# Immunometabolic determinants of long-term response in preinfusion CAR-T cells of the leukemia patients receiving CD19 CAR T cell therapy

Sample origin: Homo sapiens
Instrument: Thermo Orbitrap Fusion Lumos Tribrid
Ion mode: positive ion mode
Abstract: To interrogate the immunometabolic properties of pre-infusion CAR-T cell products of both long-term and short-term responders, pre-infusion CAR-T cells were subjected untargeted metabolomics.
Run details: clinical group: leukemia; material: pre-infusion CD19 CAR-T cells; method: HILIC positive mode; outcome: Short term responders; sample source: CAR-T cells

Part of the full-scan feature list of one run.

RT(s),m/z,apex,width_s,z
348,168.149,9.7e4,5,-
349,112.050,2.8e5,6,-
349,244.093,1.6e5,6,-
349,581.886,1.3e5,2,1
349,97.076,3.5e5,4,-
349,266.075,1.7e5,6,-
350,191.049,1.6e5,6,-
350,210.100,1.4e5,21,-
350,235.012,1.1e5,5,-
351,352.215,1.2e5,18,-
351,211.144,9.7e4,13,-
351,367.094,1.3e5,13,-
352,114.102,3.1e5,11,-
353,124.052,3.2e5,17,-
353,214.984,1.1e5,10,-
353,131.118,6.5e5,4,-
353,118.123,2.2e5,4,-
354,101.071,8.8e5,4,-
354,83.060,6.1e5,3,-
354,200.968,1.1e5,15,-
354,122.096,6.5e5,11,-
354,98.071,2.1e5,2,-
354,503.908,1.5e5,3,-
354,82.945,1.3e5,11,-
355,80.948,3.1e5,11,-
355,71.060,2.3e5,4,-
355,118.123,3.1e5,5,-
355,230.917,1.7e5,13,-
356,104.058,8.3e5,2,-
356,83.060,6.9e5,7,-
356,118.065,2.5e5,4,-
356,140.118,1.1e5,10,-
356,103.087,5.3e5,2,-
357,208.934,1.8e5,15,-
357,120.102,1.2e5,5,-
357,101.071,7.2e5,4,-
357,121.078,1.3e5,3,-
357,116.082,9.9e4,10,-
359,132.052,5.8e5,3,-
359,97.076,4.5e5,10,-
359,186.953,1.1e5,14,-
360,168.086,3.8e5,4,-
360,326.971,9.3e4,14,-
360,101.071,8.3e5,9,1
360,108.052,7.0e5,4,-
360,111.016,9.8e4,8,-
360,506.216,9.7e4,19,-
360,685.203,8.8e4,22,-
361,269.012,3.0e5,14,-
361,422.196,2.7e5,11,1
361,154.086,9.4e4,10,-
361,412.077,8.6e4,8,-
362,395.196,5.2e5,9,1
362,98.071,2.9e5,2,-
362,205.097,2.1e5,5,-
362,247.094,1.5e5,13,-
362,158.118,1.0e5,9,-
362,120.081,1.0e6,9,-
362,122.081,7.2e5,6,-
362,168.086,5.3e5,6,-
362,97.076,4.7e5,8,-
362,283.031,4.6e5,10,-
362,81.045,3.0e5,50,-
362,210.993,2.9e5,36,-
362,120.076,2.4e5,8,-
362,188.071,2.2e5,5,-
362,285.026,1.8e5,9,-
362,105.066,1.5e5,2,-
362,91.054,1.5e5,11,-
362,106.073,1.4e5,9,-
362,372.122,1.3e5,7,-
362,109.056,1.0e5,4,-
362,249.080,1.0e5,10,-
362,499.043,9.3e4,5,-
362,128.071,9.0e4,8,-
363,122.096,8.6e5,4,-
363,189.072,3.8e5,3,-
363,408.180,3.7e5,11,1
363,89.034,2.6e5,11,-
363,229.004,1.9e5,27,-
363,310.979,1.9e5,8,-
363,413.069,1.7e5,8,-
363,358.031,1.7e5,9,-
363,154.044,1.5e5,25,-
363,199.999,1.2e5,14,-
363,587.182,1.1e5,5,-
363,466.233,1.1e5,8,-
363,245.067,1.0e5,7,-
363,348.979,9.1e4,12,-
363,159.092,8.7e4,5,-
363,399.118,5.8e5,8,1
363,411.074,4.9e5,8,-
363,389.092,4.4e5,7,1
363,145.084,4.3e5,7,-
363,336.049,4.2e5,7,1
363,393.101,3.5e5,9,1
363,537.202,1.9e5,5,-
363,431.165,1.9e5,8,-
363,333.079,1.7e5,8,-
363,581.165,1.4e5,8,-
363,481.121,1.4e5,8,-
363,182.081,1.2e5,7,-
363,599.138,1.1e5,7,-
363,271.009,1.1e5,14,-
364,167.096,9.9e5,6,-
364,121.088,7.2e5,5,-
364,371.119,6.3e5,7,-
364,92.057,6.2e5,9,1
364,337.143,5.1e5,11,1
364,105.061,4.9e5,8,1
364,103.050,2.5e5,9,-
364,167.103,2.2e5,8,-
364,191.090,2.0e5,7,-
364,457.077,2.0e5,8,-
364,515.035,1.2e5,11,-
364,144.982,1.2e5,20,-
364,77.038,1.0e5,5,-
364,364.143,1.0e5,7,-
364,440.034,9.7e4,9,-
364,149.079,9.5e4,9,-
365,121.089,6.9e5,7,-
365,139.988,2.3e5,25,-
365,210.050,8.8e4,11,-
365,122.081,7.7e5,10,-
365,265.058,2.8e5,10,-
365,293.057,2.1e5,11,-
365,528.198,1.9e5,10,-
365,225.216,1.8e5,8,-
365,94.073,1.4e5,9,-
365,103.054,1.3e5,8,-
365,231.084,1.1e5,8,-
366,140.002,8.6e5,18,1
366,131.118,8.2e5,14,-
366,430.162,7.9e5,11,-
366,130.159,7.5e5,3,-
366,115.087,7.1e5,2,-
366,228.020,4.5e5,31,-
366,96.044,3.2e5,21,-
366,287.040,2.9e5,13,-
366,158.012,2.6e5,20,-
366,351.015,2.0e5,12,-
366,457.161,2.0e5,8,-
366,121.157,1.6e5,12,-
366,178.285,1.6e5,5,-
366,121.075,1.0e5,9,-
366,215.139,9.3e4,11,-
366,202.994,8.7e4,15,-
366,132.102,9.2e5,6,-
366,181.029,7.3e5,18,-
366,105.066,5.5e5,9,-
366,175.001,9.7e4,17,-
367,121.090,4.5e5,8,-
367,200.023,2.1e5,15,-
367,350.971,1.9e5,13,-
367,165.051,1.5e5,23,-
368,176.139,2.4e5,9,-
368,157.975,2.0e5,19,-
368,130.159,8.7e5,3,-
368,95.060,3.0e5,23,-
368,176.092,1.9e5,9,-
368,169.167,9.7e4,8,-
369,122.096,7.9e5,26,-
369,87.055,5.0e5,15,1
369,141.983,8.9e4,12,-
369,72.044,8.7e4,57,-
369,131.118,9.7e5,4,1
369,167.049,8.8e5,5,1
369,252.020,6.2e5,42,-
369,162.907,4.6e5,21,-
369,211.012,3.7e5,5,-
369,80.131,2.1e5,14,-
369,168.160,1.1e5,12,-
369,310.115,9.8e4,79,-
370,83.060,7.8e5,10,-
370,115.087,7.6e5,13,1
370,87.092,4.9e5,46,-
370,97.076,4.9e5,3,-
370,152.057,4.7e5,17,1
370,189.030,3.5e5,5,-
370,166.157,3.0e5,13,-
370,201.123,2.3e5,125,-
370,187.144,2.0e5,9,-
370,138.091,2.0e5,45,-
370,180.979,1.7e5,11,-
370,139.050,1.5e5,9,-
370,537.879,9.5e4,15,-
370,175.985,9.0e4,16,-
371,189.145,4.7e5,9,1
371,211.127,1.6e5,6,-
371,158.154,1.5e5,41,-
371,117.066,8.9e4,26,-
372,130.159,9.5e5,3,-
372,218.139,6.6e5,10,1
372,284.099,5.6e5,16,1
372,97.076,4.7e5,5,-
372,96.044,3.4e5,6,-
373,262.981,1.0e5,10,-
374,111.092,1.6e5,44,-
374,333.973,1.3e5,21,-
374,184.889,1.1e5,10,-
374,164.930,9.4e4,21,-
375,220.910,9.0e4,6,-
375,367.094,8.9e4,12,-
375,186.995,8.2e5,6,-
375,268.998,4.1e5,5,-
375,80.948,3.9e5,21,-
375,107.967,2.5e5,8,-
375,82.945,1.5e5,19,-
375,244.954,1.5e5,5,-
375,176.066,1.5e5,7,-
375,302.940,1.3e5,5,-
375,154.134,1.1e5,7,-
376,133.982,3.0e5,10,-
376,248.961,1.6e5,3,-
376,271.008,1.5e5,2,-
376,304.922,1.1e5,2,-
376,144.102,8.9e4,9,-
377,273.982,4.6e5,3,-
377,246.964,4.6e5,3,-
377,288.930,1.8e5,3,-
377,328.063,1.4e5,16,-
377,331.941,1.4e5,3,-
377,204.979,1.2e5,3,-
377,142.948,1.2e5,21,-
377,299.998,1.1e5,2,-
377,278.016,9.7e4,3,-
377,521.036,5.4e5,3,1
377,499.054,4.3e5,3,-
377,125.107,3.2e5,42,-
377,328.923,3.0e5,3,-
377,412.979,2.8e5,3,-
377,252.001,2.3e5,3,-
377,224.982,2.0e5,3,-
377,264.159,1.9e5,41,-
377,349.012,1.3e5,3,-
377,454.946,1.3e5,3,-
377,370.994,1.2e5,3,-
377,183.094,1.2e5,4,-
377,687.052,1.2e5,3,-
377,111.016,1.2e5,13,-
377,332.032,1.0e5,3,-
377,477.072,9.8e4,2,-
377,308.964,9.4e4,3,-
377,89.071,9.2e4,42,-
377,578.994,8.7e4,2,-
378,88.051,5.0e5,4,-
378,166.017,1.6e5,5,-
378,182.997,1.5e5,4,-
378,240.884,1.2e5,7,-
378,275.110,8.8e4,11,-
378,152.047,3.1e5,50,-
378,98.071,2.3e5,8,-
378,354.107,1.1e5,8,-
379,551.062,2.4e5,7,-
379,529.080,2.3e5,6,-
379,324.184,2.0e5,43,-
379,123.080,1.9e5,24,-
379,443.005,1.6e5,7,-
379,251.970,1.3e5,6,-
379,303.087,9.1e4,7,-
379,131.118,9.3e5,10,-
379,83.060,6.1e5,4,-
379,97.076,4.7e5,7,-
379,288.087,3.7e5,10,-
379,330.098,2.1e5,8,-
379,318.957,1.8e5,5,-
379,315.087,1.1e5,9,-
379,266.173,1.1e5,14,-
380,110.060,1.9e5,26,-
380,255.008,1.6e5,6,-
380,366.009,1.5e5,4,-
380,501.199,1.5e5,9,1
380,145.108,1.4e5,6,-
380,528.198,1.3e5,8,-
380,288.253,1.0e5,10,-
380,344.114,9.5e4,7,-
380,430.162,7.4e5,12,1
380,86.096,5.1e5,18,-
380,384.134,4.9e5,4,-
380,276.990,4.8e5,8,-
380,196.046,4.7e5,4,-
380,210.074,4.5e5,6,-
380,429.068,2.6e5,5,-
380,316.082,2.0e5,13,-
380,348.124,1.9e5,3,-
380,370.106,1.9e5,4,-
380,473.031,1.7e5,5,-
380,379.128,1.3e5,4,-
380,537.125,1.1e5,5,-
380,224.095,1.1e5,11,-
380,431.065,9.2e4,4,-
380,567.151,8.8e4,4,-
380,331.024,8.7e4,5,-
381,415.073,8.0e5,5,-
381,406.116,6.8e5,7,1
381,205.068,6.4e5,6,-
381,428.098,6.0e5,7,-
381,386.124,4.4e5,9,1
381,152.071,3.7e5,13,1
381,457.161,2.0e5,8,-
381,589.133,1.7e5,3,-
381,124.076,1.7e5,17,-
381,278.987,1.4e5,10,-
381,213.023,1.2e5,5,-
381,392.088,1.1e5,5,-
381,302.103,1.1e5,9,-
381,218.028,1.1e5,7,-
381,373.112,8.5e4,4,-
381,140.068,8.7e5,11,-
381,122.071,6.9e5,3,-
381,106.086,5.5e5,10,-
381,145.097,2.7e5,32,-
381,144.048,2.7e5,3,-
381,559.106,2.4e5,5,-
381,581.088,1.9e5,6,-
381,486.056,1.4e5,8,-
381,310.168,1.4e5,41,-
381,220.181,1.3e5,6,-
382,385.047,1.0e6,7,1
382,100.087,6.5e5,6,-
382,140.118,5.4e5,3,-
382,282.027,2.0e5,7,-
382,414.135,1.3e5,8,-
382,572.131,1.1e5,6,-
383,115.087,6.7e5,4,-
383,376.089,2.8e5,5,-
383,173.078,1.0e5,8,-
383,594.113,9.8e4,6,-
383,112.062,3.2e5,7,-
383,304.009,1.8e5,9,-
384,398.071,5.4e5,8,1
384,217.105,3.1e5,21,-
384,301.034,2.6e5,6,-
384,329.157,1.2e5,13,-
384,176.066,9.9e4,5,-
384,268.998,9.8e5,5,1
384,224.199,9.6e4,10,-
384,351.002,8.9e4,4,-
385,290.014,3.0e5,10,-
385,268.032,1.7e5,10,-
385,292.011,1.2e5,8,-
385,244.954,1.0e5,5,-
385,128.953,9.7e4,5,-
386,347.973,1.3e5,9,-
386,225.208,9.9e4,13,-
386,349.970,8.7e4,6,-
386,214.045,7.7e5,10,1
386,262.982,2.2e5,6,-
386,295.051,9.7e4,7,-
386,499.080,8.6e4,6,-
387,170.081,9.0e5,12,1
387,232.056,8.1e5,10,1
387,97.076,4.0e5,5,-
387,317.033,3.0e5,7,1
387,314.059,2.4e5,6,-
387,180.979,1.9e5,6,-
387,165.051,1.5e5,7,-
387,280.954,1.2e5,6,-
387,344.985,1.1e5,5,-
387,371.973,1.1e5,6,-
387,441.122,2.8e5,8,1
387,331.981,2.1e5,7,-
387,419.140,2.0e5,8,-
387,374.992,9.6e4,6,-
388,122.081,5.4e5,15,-
388,157.975,1.8e5,7,-
388,200.023,1.5e5,7,-
388,140.002,7.1e5,8,1
388,181.029,5.8e5,7,-
388,158.012,1.9e5,7,-
388,139.988,1.8e5,8,-
389,131.118,9.8e5,11,-
389,167.048,2.9e5,6,-
389,248.030,2.8e5,3,-
389,235.005,2.0e5,2,-
389,96.922,1.3e5,2,-
389,84.911,1.3e5,4,-
389,330.033,1.1e5,4,-
389,348.980,1.0e5,2,-
389,150.058,9.2e4,11,-
389,230.019,8.6e4,2,-
389,213.023,3.2e5,3,-
389,284.972,2.7e5,2,-
389,176.139,1.7e5,12,-
389,220.953,1.4e5,2,-
389,182.997,1.4e5,3,-
389,278.955,1.0e5,15,-
390,202.969,4.6e5,3,-
390,250.979,3.9e5,3,-
390,120.966,2.4e5,3,-
390,160.901,2.0e5,3,-
390,348.956,1.9e5,4,-
390,346.007,1.7e5,3,-
390,296.928,1.6e5,5,-
390,205.004,9.0e4,11,-
390,233.079,3.7e5,9,-
390,292.876,2.2e5,8,-
390,345.131,1.8e5,3,-
390,302.945,1.5e5,2,-
390,376.931,1.5e5,9,-
